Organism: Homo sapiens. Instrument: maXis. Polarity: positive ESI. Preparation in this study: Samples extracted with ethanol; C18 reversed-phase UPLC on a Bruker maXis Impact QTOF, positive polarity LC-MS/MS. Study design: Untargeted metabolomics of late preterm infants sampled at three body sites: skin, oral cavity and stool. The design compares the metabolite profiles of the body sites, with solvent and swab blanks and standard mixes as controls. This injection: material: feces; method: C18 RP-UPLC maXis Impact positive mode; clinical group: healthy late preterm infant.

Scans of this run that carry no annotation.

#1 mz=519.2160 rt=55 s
146.0609 11
159.0929 4
188.0719 100
189.0743 12
205.0983 23
206.1025 4
337.1068 6

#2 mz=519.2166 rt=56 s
144.0824 3
146.0614 12
159.0936 5
188.0717 100
189.0747 14
205.0985 25
337.1082 3

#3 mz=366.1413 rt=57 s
118.0659 4
132.0814 4
144.0817 6
146.0608 33
159.0927 5
170.0617 4
183.0995 7
188.0717 100
189.0755 13
205.0981 22

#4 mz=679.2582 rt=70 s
337.1072 48
338.1094 10
365.1389 100
366.1431 18

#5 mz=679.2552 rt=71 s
337.1073 60
338.1105 11
365.1395 100
366.1418 24
367.1439 4

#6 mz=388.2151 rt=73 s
86.0972 7
116.0722 6
212.1297 22
230.1409 100
233.0829 6
242.1043 6
248.1556 11
307.1671 23
355.1925 21
373.1971 8

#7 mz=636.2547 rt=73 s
129.0540 5
178.0883 9
244.0954 7
264.1271 10
292.1227 29
293.1236 5
310.1322 100
311.1307 18
337.1090 13
472.1860 27

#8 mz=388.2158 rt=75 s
116.0718 5
164.1092 8
212.1315 11
229.1582 7
230.1411 100
233.0778 5
248.1534 7
307.1690 23
355.1931 24
373.2004 10

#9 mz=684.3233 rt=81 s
277.1943 28
305.1870 15
325.1465 17
338.1131 11
367.1455 14
438.2277 100
439.2318 25
450.2273 17
468.2393 45
469.2437 12

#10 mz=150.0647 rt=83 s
77.0403 22
78.0430 3
95.0513 41
105.0363 100
106.0404 7
150.0618 4

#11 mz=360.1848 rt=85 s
86.0988 6
91.0553 3
105.0349 73
106.0377 8
149.0643 4
163.0778 100
164.0795 10

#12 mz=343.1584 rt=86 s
105.0349 99
106.0374 8
149.0621 7
163.0381 3
163.0769 100
164.0790 12

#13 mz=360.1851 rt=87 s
86.0959 5
105.0345 83
106.0372 9
128.1090 4
149.0595 6
163.0782 100
164.0824 12

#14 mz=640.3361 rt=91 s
164.1120 10
277.1964 53
278.1950 17
305.1886 38
307.2060 22
310.1334 11
394.2400 100
395.2444 19
406.2366 10
424.2505 28

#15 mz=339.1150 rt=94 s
105.0360 22
131.0038 10
163.0766 22
173.0149 5
337.1088 100
339.1118 8

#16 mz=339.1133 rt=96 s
105.0345 27
149.0122 5
149.0644 4
163.0778 10
167.0274 6
215.0243 6
337.1077 100

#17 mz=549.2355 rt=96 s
230.1394 13
233.0802 15
243.1364 28
307.1691 40
337.1087 100
338.1113 23
355.1884 13
373.2007 14
392.1979 11
517.2480 13

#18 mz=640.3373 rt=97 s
164.1089 16
196.1366 13
277.1944 72
278.1969 13
305.1895 26
307.2046 18
335.2016 11
394.2390 100
395.2426 25
424.2495 33

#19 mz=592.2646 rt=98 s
134.0989 9
248.1324 12
266.1417 100
267.1467 16
337.1114 21
343.1645 19
428.2001 35
574.2622 23
575.2604 13
589.2263 23

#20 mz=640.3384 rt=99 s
196.1353 17
230.1422 11
277.1942 54
305.1892 26
307.2048 18
335.2012 11
394.2395 100
395.2425 22
406.2401 19
424.2490 39

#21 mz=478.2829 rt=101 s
164.1093 17
196.1364 21
212.1311 36
213.1366 12
230.1429 100
231.1434 16
248.1526 17
277.1962 45
325.2204 27
394.2402 21

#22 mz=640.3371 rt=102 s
164.1093 13
196.1354 24
230.1418 16
277.1950 56
305.1902 28
307.2056 21
394.2386 100
395.2425 27
406.2392 20
424.2503 46

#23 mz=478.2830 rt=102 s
164.1103 18
194.1216 17
196.1364 17
212.1315 68
230.1413 100
231.1447 15
277.1949 35
307.2076 22
325.2194 36
394.2390 26

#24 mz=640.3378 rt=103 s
164.1099 15
196.1358 27
230.1418 20
277.1951 62
305.1908 28
307.2061 21
394.2397 100
395.2429 20
406.2396 23
424.2514 48

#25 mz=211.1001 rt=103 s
77.0415 8
95.0501 10
105.0359 100
106.0372 6
149.0620 61
150.0642 7
181.0365 5

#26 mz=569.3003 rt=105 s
164.1088 16
196.1334 10
245.1891 9
323.2010 100
324.2034 13
337.1110 8
353.2090 9
365.1374 8
371.2260 17
389.2362 13

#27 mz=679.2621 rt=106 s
337.1089 55
338.1159 9
365.1404 100
366.1444 22

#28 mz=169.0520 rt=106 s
68.9986 14
81.0361 4
84.9604 3
98.0359 3
111.0097 100
112.0116 6
124.0183 7
126.0325 31
141.0566 32
169.0508 3

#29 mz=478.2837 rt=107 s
164.1097 23
194.1210 16
212.1310 51
230.1418 100
248.1548 21
277.1953 49
307.2070 16
325.2164 32
394.2400 28
424.2503 20

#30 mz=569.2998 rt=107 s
164.1094 14
196.1353 13
210.1156 9
230.1420 12
245.1889 11
323.2009 100
324.2050 21
353.2145 18
371.2211 19
389.2342 17

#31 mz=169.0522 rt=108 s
68.9996 15
84.9608 5
97.0310 3
111.0094 100
112.0124 4
124.0176 4
126.0332 27
141.0560 29

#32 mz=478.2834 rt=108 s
164.1093 19
194.1218 14
196.1362 15
212.1319 48
230.1419 100
248.1513 19
277.1953 41
307.2044 15
325.2182 30
394.2406 27

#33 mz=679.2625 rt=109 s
337.1096 55
338.1122 9
365.1419 100
366.1452 23
367.1473 4

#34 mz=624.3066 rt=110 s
477.9957 4
540.0140 10
622.0385 100

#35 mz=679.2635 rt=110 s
337.1093 59
338.1123 11
365.1414 100
366.1445 24
367.1509 4

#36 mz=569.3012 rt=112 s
164.1091 14
196.1364 15
210.1153 8
230.1416 10
245.1916 10
323.2023 100
324.2057 18
353.2122 13
371.2235 15
389.2354 17

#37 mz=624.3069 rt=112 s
235.1481 4
263.1432 3
477.9981 3
540.0126 10
558.0268 4
622.0386 100

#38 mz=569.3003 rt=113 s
164.1102 14
196.1365 20
230.1423 13
245.1900 11
323.2016 100
324.2041 23
353.2121 18
371.2237 17
389.2343 16
533.2808 7

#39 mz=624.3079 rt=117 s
235.1484 6
263.1436 7
378.2083 6
477.9972 4
540.0140 10
558.0249 4
622.0392 100

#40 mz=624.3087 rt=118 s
235.1479 6
263.1432 7
378.2101 7
477.9958 4
540.0151 10
622.0388 100

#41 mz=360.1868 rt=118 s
105.0354 72
163.0789 100
164.0802 11
167.0733 6
181.0509 5
199.0332 6
217.0407 11
235.0546 5

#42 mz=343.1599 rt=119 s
105.0358 89
106.0393 9
163.0788 100
164.0800 5
319.0674 10

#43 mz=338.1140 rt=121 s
105.0336 31
131.0023 33
149.0138 67
151.0107 30
215.0202 22
319.0706 27
338.1158 100

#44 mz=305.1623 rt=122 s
105.0362 2
122.0374 1
131.0067 1
137.0621 14
138.0649 1
181.0682 2
199.0293 1
215.0227 2
251.0248 1
305.1620 100

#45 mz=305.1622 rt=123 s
105.0355 1
105.0468 1
122.0391 3
137.0620 17
138.0680 2
149.0146 1
215.0278 1
217.0381 1
305.1627 100

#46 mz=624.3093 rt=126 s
235.1483 15
263.1440 15
265.1578 5
293.1548 4
378.2094 12
408.2201 5
477.9972 4
540.0164 11
558.0286 4
622.0399 100

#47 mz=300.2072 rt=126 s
85.0422 14
89.0619 24
113.0357 10
113.1098 21
133.0877 8
137.0625 25
141.1048 100
169.1014 20
211.1111 49
212.1145 5

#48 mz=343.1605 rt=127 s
105.0354 100
106.0393 6
163.0781 90
164.0819 11
195.0483 3
203.0658 4

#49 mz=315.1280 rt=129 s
105.0354 39
130.0676 10
149.0625 100
150.0654 9

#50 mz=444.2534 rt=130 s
86.1003 17
114.0938 34
133.0632 22
143.1202 22
153.1052 9
171.1167 47
181.1025 22
199.1124 100
200.1173 8
233.0820 15

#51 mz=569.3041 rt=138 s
129.1047 9
164.1100 13
196.1378 10
217.1231 8
245.1913 9
323.2034 100
324.2068 16
353.2146 13
371.2258 10
447.2466 6

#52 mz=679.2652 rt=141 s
337.1124 58
338.1156 11
365.1436 100
366.1458 23
367.1508 4

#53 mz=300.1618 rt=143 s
85.0426 11
96.0833 5
113.1098 19
124.0791 4
141.1054 100
142.1074 6
169.1012 16
211.1120 45
212.1155 5

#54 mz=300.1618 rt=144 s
85.0425 10
96.0840 5
113.0375 4
113.1100 24
141.1054 100
142.1085 9
169.1015 15
211.1124 43
212.1149 4

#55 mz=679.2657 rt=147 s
337.1112 48
338.1158 10
365.1438 100
366.1465 19
367.1507 4
679.2750 4

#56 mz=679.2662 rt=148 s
337.1116 49
338.1135 11
365.1447 100
366.1497 19
367.1510 3
679.2725 3

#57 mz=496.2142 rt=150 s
115.0419 8
133.0531 7
153.0594 24
170.0616 10
185.0851 100
186.0872 15
197.0854 10
209.0864 10
227.0957 13
251.1312 11

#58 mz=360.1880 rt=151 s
81.0355 11
86.0996 16
87.0458 9
105.0363 59
128.1114 20
163.0784 100
164.0844 9
166.1266 15
184.1380 21
209.0605 14

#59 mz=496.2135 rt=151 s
153.0584 20
154.0637 9
170.0613 8
185.0846 100
186.0883 11
197.0836 6
209.0865 17
227.0946 9
251.1347 6
281.1084 7

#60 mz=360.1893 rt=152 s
86.0995 7
105.0364 60
128.1109 11
139.0529 16
163.0794 100
164.0843 9
166.1276 14
167.0487 11
184.1371 34
209.0587 32

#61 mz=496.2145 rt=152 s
153.0585 25
154.0654 10
185.0848 100
186.0876 11
194.0618 6
197.0867 9
209.0843 13
251.1322 7
281.1023 6
337.1102 10

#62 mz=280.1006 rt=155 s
92.0523 36
108.0473 62
110.0631 6
122.0747 9
124.0900 100
125.0928 9
156.0153 50
186.0370 13
204.0487 66
213.1183 19

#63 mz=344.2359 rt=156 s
89.0620 81
105.0365 100
106.0400 7
133.0898 73
163.0794 87
164.0833 11
177.1171 26
186.1520 7
246.0496 6
327.2052 14

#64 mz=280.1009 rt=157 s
92.0523 36
108.0474 60
110.0627 6
122.0742 8
124.0901 100
125.0925 8
156.0154 48
186.0380 13
204.0489 62
213.1185 18

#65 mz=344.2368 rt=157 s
89.0627 100
105.0362 46
106.0398 5
107.0738 6
133.0898 100
134.0940 5
163.0796 53
177.1177 21
186.1548 7
327.2110 15

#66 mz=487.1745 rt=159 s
209.0834 45
210.0874 4
301.0806 100
302.0850 15
303.0801 5

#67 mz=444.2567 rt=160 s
86.0994 20
114.0940 41
125.1093 9
133.0635 18
143.1218 34
171.1176 64
181.1011 19
185.1332 14
199.1127 100
200.1159 8

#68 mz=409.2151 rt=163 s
164.1120 36
196.1391 20
210.1162 17
212.1342 29
230.1446 91
323.2044 62
324.2056 15
371.2267 31
391.2032 84
409.2129 100

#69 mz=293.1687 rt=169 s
118.0694 32
132.0838 29
134.0742 22
144.0835 32
146.0640 100
158.0886 13
170.0635 14
188.0750 38
189.0812 12
215.0273 14

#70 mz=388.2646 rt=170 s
89.0624 100
90.0663 6
133.0895 82
134.0928 5
177.1166 30
178.1199 3
239.1551 5
327.2103 3
371.2359 11

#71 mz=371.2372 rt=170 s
87.0462 4
89.0623 100
99.0477 5
107.0763 3
133.0899 76
149.0667 6
177.1169 20
239.1503 4
369.2007 4

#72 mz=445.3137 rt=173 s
72.0848 9
86.0991 40
120.0689 6
185.1695 8
199.1862 100
200.1904 13
201.1272 6
213.1644 5
219.1398 19
227.1815 44

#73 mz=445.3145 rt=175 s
72.0828 10
86.0991 61
87.1017 4
120.0690 7
185.1699 11
199.1858 100
200.1902 10
201.1302 9
219.1409 26
227.1815 43

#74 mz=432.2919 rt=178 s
89.0626 83
90.0667 4
133.0894 100
134.0919 5
175.1042 4
177.1177 40
178.1199 4
249.0746 4
371.2402 4
415.2668 21

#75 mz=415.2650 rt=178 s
87.0463 7
89.0629 100
123.1209 6
133.0896 97
134.0927 6
177.1171 24
202.1107 12
216.1280 13
231.0602 7
249.0709 13

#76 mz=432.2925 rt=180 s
87.0472 4
89.0625 100
90.0671 4
107.0750 4
133.0898 94
134.0920 7
177.1170 32
221.1425 4
283.1843 4
415.2648 14

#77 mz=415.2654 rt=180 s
87.0454 8
89.0628 100
99.0477 9
133.0897 96
149.0643 6
177.1177 16
235.0861 6
249.0717 6
259.0901 6
413.2200 7

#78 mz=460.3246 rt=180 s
89.0627 12
133.0900 18
177.1165 13
213.0475 13
231.0598 45
247.0927 15
249.0739 80
287.0874 46
305.0985 100
306.1009 15

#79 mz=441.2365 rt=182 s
120.0850 18
164.1117 56
196.1391 21
212.1360 23
230.1456 89
357.1915 100
358.1947 18
387.2022 28
405.2148 37
438.2524 40

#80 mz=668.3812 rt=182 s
196.1393 27
277.1988 50
305.1957 37
307.2099 19
335.2052 16
422.2772 100
423.2812 25
434.2776 23
452.2895 51
453.2942 14

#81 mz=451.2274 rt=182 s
136.0810 14
165.0585 11
227.1166 7
233.0855 12
235.0900 8
241.1059 7
249.0771 10
356.1828 10
393.2182 22
451.2270 100

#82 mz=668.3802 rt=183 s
196.1383 17
277.1994 62
278.2032 14
305.1943 34
307.2091 21
335.2055 16
422.2777 100
423.2803 23
434.2789 15
452.2886 35

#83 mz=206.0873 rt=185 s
115.0562 25
118.0688 49
130.0696 100
131.0764 16
132.0850 25
142.0689 24
143.0748 18
144.0830 17
146.0637 21
170.0655 19

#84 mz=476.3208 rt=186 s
89.0630 79
120.0844 5
133.0899 100
134.0942 8
177.1173 38
178.1199 4
221.1465 7
391.1782 6
459.2941 15
460.2978 5

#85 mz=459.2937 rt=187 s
87.0468 10
89.0632 100
90.0661 6
107.0735 3
133.0898 87
134.0925 5
177.0146 4
177.1181 24

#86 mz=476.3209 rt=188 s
89.0630 75
103.0422 12
133.0898 100
177.1171 39
233.0860 12
249.0811 12
265.1509 12
267.1649 10
279.1468 18
459.2952 18

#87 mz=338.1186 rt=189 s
86.0978 26
105.0401 36
134.1013 20
144.1055 31
149.0647 20
191.0887 41
215.0306 15
277.1985 25
323.2072 25
338.1196 100

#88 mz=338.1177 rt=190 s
105.0353 48
110.0746 75
130.0707 23
144.0850 50
156.0844 40
181.1151 25
183.0966 30
215.0304 39
265.1479 21
338.1170 100

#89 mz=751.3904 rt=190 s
126.0587 19
138.0592 100
144.0699 11
168.0701 58
186.0816 28
204.0928 69
294.1902 11
366.1505 46
545.3094 72
546.3123 25

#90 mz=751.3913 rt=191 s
138.0587 100
144.0691 12
168.0707 57
181.1001 10
186.0815 25
204.0932 55
294.1915 13
366.1483 39
545.3077 77
546.3127 19

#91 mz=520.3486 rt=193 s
87.0474 6
89.0629 71
133.0899 100
134.0942 6
177.1176 39
178.1205 5
221.1453 7
337.1152 4
503.3232 16
504.3244 4

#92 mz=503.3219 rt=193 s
87.0469 9
89.0634 93
107.0744 4
131.0745 5
133.0902 100
134.0953 7
149.0629 3
177.1182 26
247.1246 4
261.1138 5

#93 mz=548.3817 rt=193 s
89.0634 14
133.0895 34
177.1170 15
233.0845 12
307.1599 8
323.1575 10
337.1154 100
338.1186 20
503.3232 8
548.3821 10

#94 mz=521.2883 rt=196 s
134.0755 100
156.0857 44
174.0961 14
217.1157 19
245.1118 16
293.1699 87
294.1719 14
335.1823 17
362.1938 57
521.2886 63

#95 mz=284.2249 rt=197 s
70.0683 100
71.0722 9
112.0910 32
123.0457 5
125.0624 5
154.1286 4
181.0556 8
197.0182 5
236.1356 11
282.1439 4

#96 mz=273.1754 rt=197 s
93.0733 7
95.0528 4
105.0700 8
107.0773 9
134.0900 9
149.0629 8
215.0279 5
243.1741 5
271.1567 10
273.1753 100

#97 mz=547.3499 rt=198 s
87.0469 8
89.0628 78
133.0907 100
134.0938 6
177.1176 38
221.1456 7
233.0848 8
285.1408 7
337.1150 57
338.1196 14

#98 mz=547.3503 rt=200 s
89.0637 52
133.0901 57
177.1184 15
267.1664 31
285.1408 17
301.1057 16
307.1607 28
319.1174 36
337.1162 100
338.1190 24

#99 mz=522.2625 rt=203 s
128.1118 19
156.0856 100
157.0893 21
174.0971 42
201.1104 19
241.1959 20
267.1647 93
275.0982 55
342.1913 33
360.2057 27

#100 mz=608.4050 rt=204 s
89.0631 60
133.0902 100
177.1181 42
221.1452 9
267.1656 85
268.1675 10
293.1695 11
365.1481 15
591.3792 19
608.4023 14
